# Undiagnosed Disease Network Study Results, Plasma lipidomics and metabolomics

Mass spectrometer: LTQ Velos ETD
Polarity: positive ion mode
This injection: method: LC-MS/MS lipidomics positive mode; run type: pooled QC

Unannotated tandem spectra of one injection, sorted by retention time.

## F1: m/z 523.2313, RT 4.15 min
# Mass, rel_int
465.1883, 999
505.3972, 331
463.2419, 171
504.4943, 139
487.3079, 104
435.2358, 69
479.2268, 64
403.2481, 53
449.2874, 46
485.1166, 42
393.1475, 37
391.3176, 35
323.2985, 32
347.3845, 30

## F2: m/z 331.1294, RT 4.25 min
# Mass, rel_int
275.0493, 999
174.9273, 674
231.0086, 406
313.1529, 198
201.0076, 147
83.0000, 107
227.0070, 79
181.1236, 74
285.2272, 60
314.1586, 54
271.1486, 51

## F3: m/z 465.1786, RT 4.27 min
# Mass, rel_int
433.1307, 999
387.1717, 646
409.1078, 497
331.1055, 52
408.2620, 36

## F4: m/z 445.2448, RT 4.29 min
# Mass, rel_int
427.1956, 999
429.1676, 483
428.2976, 391
409.2675, 238
384.8944, 197
387.1961, 149
369.3355, 131
436.8539, 128
381.1552, 92
399.4405, 91
401.2246, 90
267.0506, 86
357.1987, 86
139.1281, 70
368.2474, 62
313.2155, 61
410.1580, 58
341.1898, 56

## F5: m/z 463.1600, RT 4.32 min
# Mass, rel_int
407.1016, 999
463.1638, 331
351.0392, 193
275.0078, 141

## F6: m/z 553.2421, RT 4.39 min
# Mass, rel_int
495.1904, 999
439.1280, 366
369.1830, 186
553.2429, 108
195.0420, 88
434.1613, 81
193.0833, 69
541.3834, 61
331.9836, 60
425.5192, 60
456.0117, 59
331.1299, 56
355.3780, 53
165.8483, 53
394.3964, 47

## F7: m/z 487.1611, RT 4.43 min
# Mass, rel_int
469.3701, 999
427.1936, 475
468.3778, 380
470.3011, 334
451.3813, 281
423.4015, 257
425.2807, 251
478.1041, 221
426.3541, 216
399.3306, 204
357.2947, 183
478.9538, 150
440.0056, 145
431.3808, 129
341.2469, 125
428.3104, 122
297.2177, 120
441.5246, 118

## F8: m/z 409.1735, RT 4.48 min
# Mass, rel_int
391.2794, 999
377.2498, 494
331.2051, 323
349.2011, 276
390.3883, 262
373.2279, 190
351.1854, 168
353.0215, 128
352.0480, 126
321.1954, 108
363.2697, 95
335.2078, 87
309.2605, 84
279.2467, 73
223.0739, 71
165.0265, 69
123.0633, 67
347.3227, 65

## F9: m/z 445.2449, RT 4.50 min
# Mass, rel_int
427.4654, 999
426.7251, 340
404.3660, 239
429.2001, 236
333.3482, 177
385.3784, 161
237.2246, 122
409.2746, 108
179.1863, 106
399.3067, 100
268.9681, 95
311.3848, 91
387.2619, 90
417.8142, 90
315.1064, 90
369.3616, 90
425.4116, 87
428.4213, 87

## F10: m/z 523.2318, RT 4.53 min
# Mass, rel_int
465.0429, 999
505.2971, 990
463.2082, 698
504.4521, 373
461.3452, 196
486.9557, 180
479.2166, 174
485.1614, 153
506.2309, 152
435.1582, 130
480.7568, 124
477.3525, 113
425.2137, 112
419.3589, 103
409.2003, 98
423.2558, 90
460.1912, 86
317.0757, 85

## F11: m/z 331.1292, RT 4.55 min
# Mass, rel_int
275.0348, 999
174.9175, 643
231.0123, 376
83.0132, 95
227.0267, 75
180.9633, 67
313.1256, 56
100.9913, 47

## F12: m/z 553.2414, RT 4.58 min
# Mass, rel_int
495.2292, 999
535.3745, 316
493.1995, 208
534.6669, 123
494.5643, 85
536.5120, 79
425.1057, 68
423.2283, 58
517.1882, 58
353.2687, 57
325.0773, 52
481.0637, 50
507.3145, 47
544.8781, 46
365.2042, 45
309.1134, 44
465.3992, 43
439.2897, 42

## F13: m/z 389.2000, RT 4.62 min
# Mass, rel_int
333.1356, 999
389.1979, 339
332.1333, 300
277.0721, 37
331.1284, 31

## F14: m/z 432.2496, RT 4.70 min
# Mass, rel_int
387.1924, 999
415.2319, 349
414.3102, 263
396.2827, 261
397.2436, 53

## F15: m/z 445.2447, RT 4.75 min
# Mass, rel_int
427.3126, 999
429.1394, 404
428.2906, 294
385.2419, 240
409.3310, 210
387.2041, 129
313.2245, 120
399.3371, 113
382.2178, 67
183.1387, 63
401.2527, 63
436.8599, 63
347.2414, 60
371.2240, 56
426.2824, 55
410.2800, 54
329.2783, 54
123.0643, 52

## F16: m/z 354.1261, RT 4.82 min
# Mass, rel_int
335.2063, 999
336.2679, 831
337.3297, 370
295.2201, 269
210.1479, 258
103.0055, 229
265.1927, 199
307.3734, 198
317.2979, 197
293.1725, 192
296.2406, 185
294.1846, 138
279.2744, 115
318.2939, 111
175.0903, 105
181.1364, 102
322.2653, 87
311.2133, 86

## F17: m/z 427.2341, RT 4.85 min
# Mass, rel_int
409.2555, 999
269.1373, 512
315.3639, 310
410.2807, 270
367.2227, 241
381.3696, 224
391.2329, 220
185.0269, 197
295.2361, 133
287.2850, 123
223.2599, 122
339.2746, 119
369.3002, 110
297.2077, 107
353.2281, 93
255.1865, 79
183.0950, 75
383.1683, 75

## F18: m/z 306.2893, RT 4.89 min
# Mass, rel_int
289.1666, 999
288.1952, 626
243.0692, 273
271.2078, 192
246.2404, 93
207.0517, 91
219.1272, 87
185.0501, 81
225.0930, 70
260.1648, 66
278.1884, 53
218.0913, 52
136.8411, 50
121.0733, 47
274.1956, 45
151.1221, 44
138.0756, 43
169.1250, 43

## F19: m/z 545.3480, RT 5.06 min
# Mass, rel_int
96.0804, 999
97.0838, 310
489.1194, 202
345.1352, 129
209.0788, 79
181.0841, 77
363.1450, 72
357.1525, 72
255.1175, 65
297.1638, 63
169.8439, 55
347.0886, 52
530.8666, 52
336.8178, 50
175.7870, 50
141.0888, 45

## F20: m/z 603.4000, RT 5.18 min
# Mass, rel_int
287.2365, 999
269.2260, 673
155.0102, 504
361.2728, 484
441.2390, 367
189.1638, 179
203.1792, 169
317.0638, 154
259.2412, 114
245.2257, 76
357.1489, 67
133.0856, 54
175.1486, 43
98.9839, 42
119.0857, 38
171.1165, 38
177.1111, 38
145.1008, 36

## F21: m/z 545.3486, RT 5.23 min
# Mass, rel_int
536.2509, 999
527.3898, 858
478.3908, 658
485.1045, 424
528.4177, 215
479.1253, 212
457.2552, 180
489.1908, 167
536.9211, 153
487.3085, 150
357.0755, 138
526.6894, 121
415.2087, 111
510.3071, 98
471.3389, 92
469.2542, 89
501.2687, 82
345.2166, 81

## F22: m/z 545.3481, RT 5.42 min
# Mass, rel_int
527.3878, 999
528.3941, 286
485.2227, 270
526.4417, 223
415.1903, 217
501.2251, 194
357.1610, 144
457.2526, 129
510.1923, 127
459.3814, 124
487.3708, 113
509.3141, 97
468.2717, 91
377.2095, 88
513.3814, 88
355.2438, 82
341.1914, 80
375.2274, 78

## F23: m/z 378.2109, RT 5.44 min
# Mass, rel_int
360.1626, 999
361.1615, 386
332.2597, 318
248.1281, 219
115.0545, 216
343.1505, 209
99.0080, 191
122.9297, 175
97.0546, 165
113.0225, 139
318.2474, 136
101.0151, 135
111.0275, 134
342.1544, 108
156.9797, 105
320.1455, 95
141.0195, 91
262.2555, 84

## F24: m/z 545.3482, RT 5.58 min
# Mass, rel_int
527.3734, 999
485.2692, 304
526.3489, 258
487.3391, 234
371.2984, 190
472.2893, 143
510.4742, 137
489.3637, 132
345.2201, 126
509.7461, 121
291.1672, 118
440.4179, 113
271.1539, 112
477.2249, 112
415.2144, 111
375.2626, 110
283.1239, 110
471.2135, 108

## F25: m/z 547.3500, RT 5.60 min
# Mass, rel_int
529.3507, 999
530.4231, 711
487.3055, 383
547.3524, 305
538.3768, 151
489.2787, 93
503.2592, 83
488.2941, 74
511.3858, 72
539.0584, 69
512.4204, 63
475.3752, 62
501.4947, 56
471.3610, 54
515.3702, 47
460.9709, 44
237.1751, 41
470.3886, 41

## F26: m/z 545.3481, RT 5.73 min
# Mass, rel_int
527.3843, 999
526.3802, 469
528.3660, 450
183.9653, 170
299.1179, 162
482.7587, 155
379.2255, 151
501.3812, 143
510.4568, 139
429.3015, 138
485.0895, 136
471.3606, 132
184.9280, 130
451.3367, 120
137.0017, 112
433.2971, 112
509.1741, 106
457.3414, 98

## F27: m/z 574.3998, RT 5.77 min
# Mass, rel_int
557.4143, 999
556.4888, 931
555.4541, 344
539.4052, 336
542.3866, 300
455.2216, 213
514.3152, 155
467.0545, 145
521.5330, 142
524.7731, 129
538.5062, 116
497.3906, 115
252.2703, 98
511.3411, 95
529.6387, 95
530.4600, 93
489.2375, 90
386.8906, 88

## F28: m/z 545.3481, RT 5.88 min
# Mass, rel_int
526.3511, 999
527.3055, 933
184.0547, 223
528.3506, 189
185.0474, 182
485.2432, 166
186.0585, 112
483.3097, 108
387.1772, 97
487.3823, 83
525.4890, 69
457.3806, 68
415.3200, 59
489.2176, 58
357.2473, 57
283.2097, 56
484.2473, 55
371.2117, 50

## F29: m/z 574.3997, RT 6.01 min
# Mass, rel_int
481.0820, 999
556.5439, 238
557.3664, 225
481.8562, 170
539.2317, 143
565.2495, 113
515.0495, 94
555.7819, 82
455.3556, 67
516.2408, 59
497.4985, 50
542.4495, 48
487.3584, 47
508.1022, 37
503.0186, 36
507.3656, 35

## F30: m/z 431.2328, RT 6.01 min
# Mass, rel_int
375.1713, 999
319.1086, 537
263.0461, 82
413.3404, 38

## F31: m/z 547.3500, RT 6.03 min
# Mass, rel_int
133.0855, 999
292.2343, 596
184.0725, 568
165.0898, 506
121.0637, 502
181.0837, 465
528.5149, 450
222.1962, 398
95.0849, 394
248.2103, 378
123.0424, 372
495.7414, 325
115.9465, 318
206.1004, 312
529.8930, 298
168.2103, 297
182.1337, 294
182.1457, 261

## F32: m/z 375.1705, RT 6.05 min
# Mass, rel_int
319.1086, 999
375.1714, 571
263.0462, 434

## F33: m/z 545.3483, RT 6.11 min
# Mass, rel_int
527.3723, 999
184.0197, 563
528.3465, 319
485.2689, 263
487.2817, 152
526.4551, 132
185.1328, 123
509.3956, 113
478.5049, 107
415.3083, 98
345.1717, 94
355.2225, 83
484.2970, 80
501.2949, 69
469.4271, 69
499.5246, 67
471.2574, 65
513.2288, 60

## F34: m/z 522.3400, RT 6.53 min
# Mass, rel_int
184.0730, 999
185.0766, 366
186.0773, 280
104.1066, 43
504.3350, 39

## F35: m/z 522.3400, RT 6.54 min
# Mass, rel_int
504.3488, 999
184.0179, 950
185.0095, 415
503.3979, 340
186.0310, 222
502.3594, 34

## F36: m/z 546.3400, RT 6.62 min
# Mass, rel_int
184.0730, 999
104.1066, 388
185.0766, 301
186.0773, 146
546.3445, 114
105.1100, 100
528.3337, 60
527.3318, 59

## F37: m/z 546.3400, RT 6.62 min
# Mass, rel_int
527.3832, 999
528.3471, 491
184.0339, 300
185.0186, 99
529.3712, 70

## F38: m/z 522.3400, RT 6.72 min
# Mass, rel_int
503.3427, 999
504.3083, 669
184.0074, 340
185.0086, 115
185.9992, 36

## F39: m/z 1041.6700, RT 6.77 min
# Mass, rel_int
184.0733, 999
104.1068, 563
521.3428, 526
520.3401, 452
522.3450, 147
185.0768, 139
503.3328, 111
502.3295, 98
105.1101, 74
258.1101, 34
124.9997, 32
504.3353, 30

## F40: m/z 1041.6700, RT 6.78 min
# Mass, rel_int
520.5238, 999
521.3598, 889
624.4525, 325
623.4783, 214
503.3848, 155
522.2925, 155
502.3995, 148
535.3765, 66
625.4389, 64
534.3912, 59

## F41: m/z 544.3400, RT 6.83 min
# Mass, rel_int
526.3895, 999
484.3011, 308
184.0235, 295
485.3017, 207
483.2561, 39

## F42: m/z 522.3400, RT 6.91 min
# Mass, rel_int
504.3915, 999
461.2631, 569
503.4377, 305
184.0456, 216
185.0522, 93
186.0663, 47
486.4674, 39
502.3897, 38
485.4083, 33

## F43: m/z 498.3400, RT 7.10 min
# Mass, rel_int
184.0732, 999
185.0767, 416
186.0774, 299
104.1067, 43

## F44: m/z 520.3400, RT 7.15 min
# Mass, rel_int
502.3234, 999
460.2734, 488
461.2394, 390
183.9866, 271
459.2715, 74

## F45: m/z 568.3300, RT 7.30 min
# Mass, rel_int
509.3592, 999
508.3566, 557
550.5085, 135
184.0322, 98
551.5067, 96
510.3468, 41
560.0667, 32
477.9792, 31

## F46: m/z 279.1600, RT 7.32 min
# Mass, rel_int
204.9875, 999
261.1212, 471
148.9539, 263
243.1924, 156
123.0359, 54
209.1094, 54
221.1017, 52
219.1435, 52
167.0134, 50
262.1729, 39
139.0043, 38
151.1292, 37
137.1276, 33
109.0427, 32
165.0803, 32
233.2119, 32
203.0514, 31

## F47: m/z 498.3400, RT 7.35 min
# Mass, rel_int
479.4133, 999
184.0618, 226
480.3305, 195
185.0356, 77
104.0948, 51

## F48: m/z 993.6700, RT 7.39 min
# Mass, rel_int
184.0735, 999
497.3434, 634
104.1069, 579
496.3406, 541
498.3453, 212
185.0769, 157
479.3329, 121
478.3300, 99
105.1101, 86
480.3355, 37
186.0776, 37
258.1103, 33

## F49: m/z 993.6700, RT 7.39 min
# Mass, rel_int
496.5724, 999
497.3020, 960
600.4091, 405
599.5218, 324
478.5161, 250
479.4692, 224
498.1855, 175
510.3887, 98
601.3367, 96
511.3674, 85
480.4666, 38

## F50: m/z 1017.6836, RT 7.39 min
# Mass, rel_int
184.0733, 999
496.3403, 295
104.1069, 185
522.3558, 72
497.3430, 60
478.3297, 54
185.0769, 38
124.9999, 33

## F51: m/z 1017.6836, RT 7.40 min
# Mass, rel_int
496.3285, 999
522.3395, 989
625.4116, 348
478.3219, 185
504.3346, 125
510.3480, 83
679.3857, 63
536.3342, 56
521.5364, 41

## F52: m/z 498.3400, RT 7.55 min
# Mass, rel_int
184.0731, 999
104.1067, 463
185.0767, 391
498.3445, 309
186.0775, 283
105.1100, 137
480.3340, 117

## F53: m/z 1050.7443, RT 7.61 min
# Mass, rel_int
184.0733, 999
104.1068, 576
529.3986, 534
522.3556, 533
523.3582, 138
530.4020, 123
511.3884, 91
504.3448, 90
185.0768, 41
258.1100, 32

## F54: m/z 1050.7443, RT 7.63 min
# Mass, rel_int
522.3446, 999
529.3578, 977
625.4197, 289
632.4824, 288
504.3330, 165
511.3839, 156
543.3871, 66
536.3553, 64
528.5297, 63

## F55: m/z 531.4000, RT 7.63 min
# Mass, rel_int
184.0732, 999
104.1067, 446
185.0768, 368
186.0774, 243
531.4044, 141
105.1101, 137
513.3948, 100

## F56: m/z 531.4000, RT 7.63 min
# Mass, rel_int
513.4024, 999
512.4095, 753
184.0065, 333
185.0099, 129
186.0198, 63
511.5073, 48

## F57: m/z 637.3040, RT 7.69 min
# Mass, rel_int
582.0245, 999
581.2959, 890
526.0647, 418

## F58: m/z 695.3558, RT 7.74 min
# Mass, rel_int
686.8719, 999
658.8819, 267
657.1052, 226
637.5366, 199
687.5370, 189
481.5131, 182
677.4457, 161
659.5290, 154
545.5594, 138
384.8960, 110
635.3751, 94
621.5831, 85
555.2247, 83
239.2466, 76
326.2726, 72
601.6146, 71
603.5444, 70
563.3654, 66

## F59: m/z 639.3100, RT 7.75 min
# Mass, rel_int
583.2477, 999
527.1855, 295
582.2449, 259
639.3109, 161
526.1830, 144
394.0892, 86
395.0910, 70
393.0859, 53
338.0265, 31
337.0235, 30

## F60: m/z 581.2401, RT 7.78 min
# Mass, rel_int
581.2433, 999
525.1808, 903
393.0867, 600
337.0240, 413
526.1841, 399
469.1183, 224
394.0900, 139
239.0471, 84
470.1214, 82
147.1171, 77
338.0273, 70
295.1097, 42
527.1875, 31

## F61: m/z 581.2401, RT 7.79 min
# Mass, rel_int
525.3301, 999
526.0489, 715
470.1568, 216
394.0476, 65

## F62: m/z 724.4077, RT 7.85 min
# Mass, rel_int
707.5015, 999
706.4359, 736
705.6656, 365
637.3561, 320
692.3836, 221
663.7188, 206
594.3702, 206
574.4571, 187
665.5740, 175
549.3874, 151
664.5820, 146
184.1350, 127
668.3166, 123
328.8379, 123
518.2875, 118
451.5479, 115
622.5647, 114
638.2050, 113

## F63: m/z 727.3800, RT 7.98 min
# Mass, rel_int
669.3297, 999
613.2670, 435
670.3350, 272
727.3836, 235
369.1818, 135
614.2708, 98
557.2058, 57
184.0732, 31

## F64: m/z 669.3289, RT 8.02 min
# Mass, rel_int
369.1828, 999
613.2695, 796
557.2075, 493
669.3322, 362
313.1203, 334
614.2732, 258
181.0264, 237
370.1862, 181
283.1099, 140
558.2101, 134
245.0943, 94
314.1240, 47
501.1445, 40
189.0315, 39
227.0475, 37
383.1984, 37
339.1728, 36

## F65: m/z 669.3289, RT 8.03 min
# Mass, rel_int
613.4583, 999
557.3071, 196
369.2782, 174

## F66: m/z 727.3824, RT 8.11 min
# Mass, rel_int
669.3306, 999
613.2667, 797
369.1824, 324
557.2026, 204
727.3849, 86
313.1160, 53

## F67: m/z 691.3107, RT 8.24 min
# Mass, rel_int
682.2508, 999
673.5030, 677
631.4009, 426
674.5214, 292
633.3485, 269
184.0139, 250
672.4625, 165
647.4619, 159
561.4046, 146
683.0901, 135
655.3307, 110
517.4342, 96
630.7542, 96
587.0139, 95
648.3891, 94
573.4009, 87
649.4142, 87
547.3381, 85

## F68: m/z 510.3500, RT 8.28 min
# Mass, rel_int
492.3419, 999
183.9939, 268
198.0214, 116
493.3276, 44

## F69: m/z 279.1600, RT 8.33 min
# Mass, rel_int
205.0412, 999
261.2165, 819
148.9772, 339
243.2063, 303
137.1060, 172
123.1319, 127
219.0769, 124
223.1953, 112
209.1559, 102
167.0997, 100
195.1464, 99
165.1069, 79
233.2769, 77
151.1633, 76
191.1240, 66
177.1115, 62
221.1639, 56
181.0860, 52

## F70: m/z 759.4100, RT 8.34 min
# Mass, rel_int
401.2079, 999
701.3563, 494
184.0729, 149
245.0933, 83
371.1966, 62
241.0624, 60
759.4141, 52
283.2628, 36

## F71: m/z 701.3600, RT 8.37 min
# Mass, rel_int
401.2080, 999
245.0936, 209
241.0623, 132
701.3566, 79
189.0310, 48
371.1976, 38
301.1558, 34

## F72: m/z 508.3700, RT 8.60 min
# Mass, rel_int
104.0297, 999
449.3552, 789
448.3449, 726
490.3594, 697
491.3608, 234
472.3907, 141
447.1978, 140
184.1183, 121
420.3987, 111
431.3914, 95
499.8132, 95
450.3676, 70
473.3725, 63
434.2797, 53
124.9149, 48
307.3618, 48
422.7801, 42
444.7130, 38

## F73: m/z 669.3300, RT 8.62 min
# Mass, rel_int
613.2681, 999
669.3305, 883
369.1823, 562
557.2063, 314
313.1198, 115
283.1092, 45
181.0260, 42
614.2759, 35

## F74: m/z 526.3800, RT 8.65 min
# Mass, rel_int
184.0731, 999
185.0767, 376
186.0774, 274
104.1066, 72
508.3669, 42
526.3760, 40
